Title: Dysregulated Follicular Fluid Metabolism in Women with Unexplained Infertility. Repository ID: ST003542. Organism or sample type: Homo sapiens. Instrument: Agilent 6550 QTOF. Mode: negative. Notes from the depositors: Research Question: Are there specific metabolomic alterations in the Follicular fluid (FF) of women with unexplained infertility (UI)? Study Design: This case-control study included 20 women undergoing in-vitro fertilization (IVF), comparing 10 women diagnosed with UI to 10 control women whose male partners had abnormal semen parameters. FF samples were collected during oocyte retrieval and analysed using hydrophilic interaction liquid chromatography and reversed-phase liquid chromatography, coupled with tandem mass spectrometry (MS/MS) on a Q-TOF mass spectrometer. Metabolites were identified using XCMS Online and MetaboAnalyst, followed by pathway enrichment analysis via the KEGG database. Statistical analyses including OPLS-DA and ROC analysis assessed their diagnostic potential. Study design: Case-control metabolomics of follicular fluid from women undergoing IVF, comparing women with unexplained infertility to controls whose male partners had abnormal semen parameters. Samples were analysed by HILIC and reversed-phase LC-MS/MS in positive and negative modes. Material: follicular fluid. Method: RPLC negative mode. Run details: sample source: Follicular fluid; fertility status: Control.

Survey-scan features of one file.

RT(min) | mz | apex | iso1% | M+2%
11.36 | 854.578 | 6.4e4 | 49 | -
11.36 | 844.549 | 4.1e4 | 51 | -
11.36 | 835.521 | 3.8e4 | 42 | -
11.36 | 859.520 | 3.7e4 | 43 | -
11.36 | 883.521 | 1.9e4 | 47 | -
11.36 | 878.576 | 7.9e3 | 53 | -
11.36 | 791.566 | 5.5e3 | - | -
11.43 | 885.538 | 3.6e5 | 48 | 21
11.43 | 830.580 | 1.8e5 | 45 | 19
11.43 | 820.550 | 1.3e5 | 46 | 40
11.43 | 861.537 | 1.1e5 | 44 | 24
11.43 | 770.554 | 1.2e4 | 50 | 20
11.43 | 834.696 | 1.1e4 | 53 | -
11.43 | 840.594 | 7.4e3 | 66 | -
11.43 | 699.661 | 7.1e3 | - | -
11.43 | 909.535 | 6.6e3 | 54 | -
11.43 | 868.549 | 6.1e3 | 73 | 92
11.43 | 880.587 | 5.7e3 | 53 | -
11.52 | 856.593 | 3.0e4 | 47 | -
11.52 | 846.559 | 2.9e4 | - | -
11.52 | 836.706 | 9.4e3 | 48 | -
11.58 | 855.641 | 2.0e4 | 64 | -
11.58 | 793.584 | 1.0e4 | - | -
11.65 | 819.598 | 2.4e4 | - | -
11.65 | 829.628 | 2.2e4 | - | -
11.65 | 845.615 | 2.1e4 | 66 | -
11.65 | 918.788 | 5.6e3 | - | -
11.71 | 946.816 | 1.3e4 | 63 | 54
11.79 | 831.640 | 2.3e4 | 49 | -
11.87 | 847.631 | 5.6e4 | 46 | -
11.87 | 857.660 | 3.6e4 | 50 | -
11.87 | 821.607 | 3.3e4 | 47 | 35
12.07 | 219.020 | 6.2e3 | - | -
12.07 | 218.025 | 5.8e3 | - | -
12.14 | 859.674 | 1.6e4 | 47 | 17
12.14 | 835.629 | 1.2e4 | - | -
12.23 | 986.741 | 7.6e3 | 58 | -
12.23 | 960.726 | 7.4e3 | 65 | -
12.30 | 988.756 | 8.4e3 | 59 | -
12.64 | 907.596 | 7.2e3 | - | -
12.72 | 849.643 | 4.6e4 | 46 | 34
12.72 | 573.476 | 7.0e3 | 37 | -
12.72 | 836.630 | 6.2e3 | - | -
12.79 | 845.618 | 7.1e3 | - | -
13.05 | 191.013 | 5.6e3 | - | -
13.13 | 573.484 | 7.3e3 | - | -
13.58 | 823.554 | 6.8e3 | - | -
14.19 | 322.992 | 5.5e3 | - | -
14.71 | 282.983 | 5.4e3 | - | -
14.96 | 844.546 | 1.5e4 | - | -
14.96 | 829.563 | 5.9e3 | - | -
15.05 | 816.518 | 2.6e4 | - | -
15.05 | 878.502 | 6.5e3 | - | -
15.05 | 742.526 | 6.4e3 | 51 | -
15.14 | 819.532 | 1.3e4 | - | -
15.14 | 842.526 | 7.8e3 | - | -
15.23 | 845.552 | 8.4e3 | - | -
15.38 | 818.528 | 2.6e4 | - | -
15.38 | 840.517 | 8.0e3 | 54 | -
15.38 | 316.986 | 6.0e3 | - | -
15.46 | 793.522 | 2.8e4 | - | -
15.46 | 821.552 | 1.8e4 | - | -
15.46 | 166.830 | 1.1e4 | - | -
15.46 | 831.580 | 8.8e3 | - | -
15.46 | 852.479 | 7.2e3 | - | -
15.54 | 794.525 | 3.8e4 | - | -
15.54 | 817.521 | 1.2e4 | - | -
15.54 | 854.551 | 7.4e3 | - | -
15.64 | 290.987 | 5.8e3 | - | -
15.72 | 792.519 | 6.6e4 | - | -
15.81 | 795.525 | 1.5e4 | 58 | -
15.81 | 434.991 | 5.6e3 | - | -
15.99 | 850.478 | 8.5e3 | - | -
16.21 | 130.885 | 6.0e3 | - | -
16.29 | 128.888 | 5.9e3 | - | -
16.38 | 144.865 | 2.2e4 | - | -
16.38 | 146.862 | 2.1e4 | - | -
16.47 | 160.838 | 1.4e5 | 4 | 92
16.47 | 164.832 | 4.2e4 | - | -
16.47 | 148.859 | 8.0e3 | - | -
16.57 | 158.842 | 7.9e3 | - | -
16.57 | 848.628 | 6.6e3 | - | -
16.57 | 164.922 | 5.9e3 | - | -
16.66 | 193.810 | 1.7e4 | - | -
16.66 | 354.990 | 7.8e3 | - | -
16.66 | 198.803 | 7.8e3 | - | -
16.66 | 360.990 | 7.5e3 | - | -
16.66 | 416.993 | 7.1e3 | - | -
16.66 | 366.989 | 6.9e3 | - | -
16.66 | 348.989 | 6.4e3 | - | -
16.66 | 532.998 | 5.9e3 | - | -
16.66 | 174.951 | 5.5e3 | - | -
16.66 | 198.990 | 5.4e3 | - | -
16.74 | 473.274 | 6.5e4 | 28 | -
16.74 | 311.162 | 5.1e4 | - | -
16.74 | 325.177 | 4.4e4 | - | -
16.74 | 242.981 | 3.2e4 | - | -
16.74 | 180.985 | 2.9e4 | - | -
16.74 | 265.142 | 2.7e4 | - | -
16.74 | 204.985 | 2.7e4 | - | -
